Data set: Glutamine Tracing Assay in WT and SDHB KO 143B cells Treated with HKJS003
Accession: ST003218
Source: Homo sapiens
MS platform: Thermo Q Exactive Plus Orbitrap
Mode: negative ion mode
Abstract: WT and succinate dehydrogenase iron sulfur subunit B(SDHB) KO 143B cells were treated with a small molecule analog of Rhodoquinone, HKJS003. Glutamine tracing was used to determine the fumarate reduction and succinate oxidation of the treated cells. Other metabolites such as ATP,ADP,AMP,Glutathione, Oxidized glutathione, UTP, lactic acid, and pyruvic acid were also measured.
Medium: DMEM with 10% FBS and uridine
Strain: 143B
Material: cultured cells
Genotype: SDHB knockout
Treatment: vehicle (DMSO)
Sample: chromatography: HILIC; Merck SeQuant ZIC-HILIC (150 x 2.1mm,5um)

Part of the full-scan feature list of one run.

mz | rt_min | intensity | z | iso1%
269.118 | 6.23 | 9.4e4 | - | -
219.088 | 6.23 | 9.2e4 | - | -
215.105 | 6.23 | 9.2e4 | - | -
174.041 | 6.23 | 9.1e4 | - | -
197.083 | 6.23 | 9.0e4 | - | -
264.101 | 6.23 | 9.0e4 | - | -
244.084 | 6.23 | 8.8e4 | - | -
244.906 | 6.23 | 8.3e4 | - | -
234.100 | 6.23 | 8.2e4 | - | -
231.089 | 6.23 | 7.6e4 | - | -
253.084 | 6.23 | 7.4e4 | - | -
96.044 | 6.23 | 7.2e4 | - | -
195.067 | 6.23 | 7.1e4 | - | -
199.098 | 6.23 | 7.1e4 | - | -
249.089 | 6.23 | 7.0e4 | - | -
217.084 | 6.23 | 6.9e4 | - | -
227.068 | 6.23 | 6.8e4 | - | -
164.057 | 6.23 | 6.8e4 | - | -
266.116 | 6.23 | 6.7e4 | - | -
240.100 | 6.23 | 6.6e4 | - | -
178.073 | 6.23 | 6.1e4 | - | -
238.085 | 6.23 | 6.0e4 | - | -
188.082 | 6.23 | 5.9e4 | - | -
133.065 | 6.23 | 5.9e4 | - | -
238.073 | 6.23 | 5.7e4 | - | -
260.115 | 6.23 | 5.7e4 | - | -
112.003 | 6.23 | 5.5e4 | - | -
244.120 | 6.23 | 5.5e4 | - | -
254.105 | 6.23 | 5.4e4 | - | -
270.111 | 6.23 | 5.4e4 | - | -
268.096 | 6.23 | 5.0e4 | - | -
233.104 | 6.23 | 4.9e4 | - | -
265.085 | 6.23 | 4.9e4 | - | -
146.071 | 6.26 | 4.0e5 | - | -
187.062 | 6.26 | 3.8e5 | - | -
86.023 | 6.26 | 3.8e5 | - | -
202.073 | 6.26 | 3.7e5 | - | -
125.035 | 6.26 | 3.7e5 | - | -
173.046 | 6.26 | 3.7e5 | - | -
184.062 | 6.26 | 3.5e5 | - | -
